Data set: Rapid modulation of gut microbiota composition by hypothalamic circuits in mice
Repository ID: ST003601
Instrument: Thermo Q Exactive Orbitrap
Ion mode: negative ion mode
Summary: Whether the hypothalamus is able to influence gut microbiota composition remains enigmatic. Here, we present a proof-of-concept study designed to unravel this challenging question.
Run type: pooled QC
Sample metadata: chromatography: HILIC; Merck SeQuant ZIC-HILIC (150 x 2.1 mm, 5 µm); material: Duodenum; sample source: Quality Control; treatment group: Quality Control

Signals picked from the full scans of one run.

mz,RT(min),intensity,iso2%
63.9925,2.60,9.5e4,-
408.1336,2.60,9.3e4,-
156.0063,2.60,9.2e4,-
69.0094,2.60,9.0e4,-
140.9973,2.60,9.0e4,-
386.1646,2.60,8.9e4,-
114.0209,2.60,8.7e4,-
138.9719,2.60,7.6e4,-
137.0255,2.60,7.3e4,-
174.0241,2.60,6.6e4,-
125.0005,2.60,6.4e4,-
107.9951,2.60,6.4e4,-
203.0567,2.60,5.7e4,-
369.2146,2.60,5.7e4,-
310.9318,2.60,4.8e4,-
165.0204,2.60,4.6e4,-
177.0237,2.60,4.6e4,-
284.0265,2.60,4.4e4,-
120.9026,2.60,4.4e4,-
171.0675,2.60,4.3e4,-
552.2981,2.60,3.5e4,-
220.0620,2.65,5.3e5,-
250.0680,2.65,5.1e5,-
193.0512,2.65,4.2e5,-
246.9920,2.65,4.0e5,-
206.9973,2.65,3.5e5,-
352.1221,2.65,3.1e5,-
390.1594,2.65,3.0e5,-
510.2893,2.65,2.2e5,-
647.3449,2.65,2.1e5,-
513.2519,2.65,1.9e5,-
231.0627,2.65,1.1e5,-
112.9913,2.65,9.6e4,-
727.5299,2.65,9.2e4,-
661.3602,2.65,9.1e4,-
124.0780,2.65,8.2e4,-
728.5328,2.65,7.9e4,-
124.0715,2.65,7.5e4,-
115.0413,2.65,7.1e4,-
225.0616,2.65,5.0e4,-
214.0725,2.65,4.9e4,-
182.9677,2.65,3.3e4,-
179.0029,2.71,6.2e5,-
362.1643,2.71,1.2e5,-
431.1926,2.71,1.2e5,-
244.0287,2.71,1.1e5,-
89.0284,2.71,1.0e5,-
609.3663,2.71,6.8e4,-
187.0986,2.71,3.6e4,-
261.0071,2.76,4.8e5,-
419.2288,2.76,2.7e5,-
308.0986,2.76,1.9e5,-
191.0319,2.76,1.8e5,-
188.0571,2.76,1.5e5,-
174.0419,2.76,8.9e4,-
190.0729,2.82,6.2e5,-
164.0132,2.82,4.1e5,-
160.8431,2.82,3.8e5,-
162.8402,2.82,3.6e5,-
414.1995,2.82,2.1e5,-
287.0076,2.82,2.0e5,-
329.1907,2.82,1.9e5,-
166.0101,2.82,1.8e5,-
507.2232,2.82,1.6e5,-
699.4994,2.82,1.4e5,-
138.0573,2.82,1.4e5,-
205.0297,2.82,9.6e4,-
318.1020,2.82,7.8e4,-
487.2364,2.82,7.0e4,-
312.0312,2.82,6.8e4,-
244.9855,2.82,6.1e4,-
509.2394,2.82,5.1e4,-
164.9951,2.82,3.8e4,-
158.8478,2.82,3.4e4,-
344.0399,2.87,6.8e5,-
215.1041,2.87,4.9e5,-
328.1880,2.87,4.5e5,-
443.1925,2.87,3.2e5,-
336.1488,2.87,1.7e5,-
320.1174,2.87,1.6e5,-
90.9816,2.87,1.5e5,-
164.8371,2.87,1.4e5,-
278.0996,2.87,1.3e5,-
429.1770,2.87,1.2e5,-
187.8617,2.87,8.4e4,-
197.8085,2.87,7.9e4,-
166.0476,2.87,7.9e4,-
90.9941,2.87,7.0e4,-
276.0546,2.87,6.6e4,-
195.8116,2.87,6.4e4,-
189.8587,2.87,4.8e4,-
257.8196,2.87,3.6e4,-
106.0422,2.92,3.9e5,-
278.1067,2.92,2.7e5,-
228.9850,2.92,2.1e5,-
509.2756,2.92,1.8e5,-
401.1818,2.92,1.6e5,-
162.0493,2.92,8.3e4,-
229.0130,2.92,4.9e4,-
199.8057,2.92,2.5e4,-
133.9930,2.98,1.8e5,-
267.0750,2.98,1.5e5,-
197.9906,2.98,1.4e5,-
294.0941,2.98,1.4e5,-
273.1088,2.98,1.1e5,-
479.1922,2.98,5.1e4,-
556.2963,2.98,4.6e4,-
112.9730,3.04,6.3e5,-
359.0111,3.04,5.6e5,-
162.0571,3.04,4.0e5,-
318.9321,3.04,1.8e5,-
193.0361,3.04,1.7e5,-
224.8039,3.04,1.6e5,-
112.9816,3.04,1.6e5,-
441.1764,3.04,5.8e4,-
91.0206,3.04,2.4e4,-
223.0649,3.09,2.3e5,-
226.8017,3.09,1.1e5,-
134.0373,3.09,6.4e4,-
198.9726,3.14,6.2e4,-
512.3081,3.20,5.0e5,-
394.2965,3.20,3.7e5,-
91.0102,3.20,7.8e4,-
246.9922,3.25,3.2e5,-
128.0705,3.25,2.7e5,-
512.3198,3.25,2.0e5,-
305.0813,3.25,1.8e5,-
373.1736,3.25,1.1e5,-
433.2079,3.25,8.4e4,-
112.9910,3.25,7.6e4,-
182.9229,3.25,7.5e4,-
436.1687,3.25,5.8e4,-
145.9248,3.25,4.3e4,-
118.0524,3.25,3.1e4,-
545.2779,3.30,6.7e5,-
320.1174,3.30,4.7e5,-
245.0126,3.30,4.3e5,-
242.0131,3.30,3.8e5,-
231.9319,3.30,3.7e5,-
527.2676,3.30,3.4e5,-
124.5755,3.30,2.7e5,-
265.1474,3.30,2.5e5,-
364.1804,3.30,2.3e5,-
302.1358,3.30,2.1e5,-
162.9835,3.30,1.9e5,-
183.0061,3.30,1.8e5,-
136.8928,3.30,1.8e5,-
334.1332,3.30,1.7e5,-
82.9465,3.30,1.7e5,-
308.1174,3.30,1.5e5,-
261.0070,3.30,1.5e5,-
390.1596,3.30,1.4e5,-
362.1647,3.30,1.3e5,-
339.2006,3.30,1.3e5,-
193.0185,3.30,1.3e5,-
160.0626,3.30,1.3e5,-
145.0518,3.30,1.3e5,-
100.0049,3.30,1.3e5,-
135.0321,3.30,1.3e5,-
429.2134,3.30,1.2e5,-
127.0162,3.30,1.1e5,-
509.2386,3.30,9.5e4,-
183.0499,3.30,8.4e4,-
185.0044,3.30,8.0e4,-
191.9948,3.30,7.5e4,-
175.0033,3.30,7.0e4,-
137.0003,3.30,6.8e4,-
196.0081,3.36,6.4e5,-
247.0030,3.36,5.3e5,-
164.9872,3.36,5.0e5,-
510.2885,3.36,5.0e5,-
220.9628,3.36,4.7e5,-
130.9312,3.36,4.3e5,-
174.0239,3.36,3.4e5,-
218.9973,3.36,3.0e5,-
80.9656,3.36,2.9e5,-
159.0310,3.36,2.8e5,-
339.0546,3.36,2.7e5,-
310.9317,3.36,2.7e5,-
554.3167,3.36,2.6e5,-
221.0130,3.36,2.5e5,-
129.0206,3.36,2.4e5,-
161.0465,3.36,2.4e5,-
698.3713,3.36,2.3e5,-
508.3272,3.36,2.3e5,-
695.4678,3.36,2.3e5,-
723.4983,3.36,2.3e5,-
167.0394,3.36,2.2e5,-
445.2083,3.36,2.2e5,-
84.0096,3.36,2.2e5,-
96.0099,3.36,2.2e5,-
312.9288,3.36,2.1e5,-
63.9925,3.36,2.1e5,-
255.0096,3.36,2.1e5,-
91.9904,3.36,2.0e5,-
318.1020,3.36,2.0e5,-
88.9886,3.36,1.9e5,-
133.0518,3.36,1.9e5,-
120.9977,3.36,1.9e5,-
529.2837,3.36,1.8e5,-
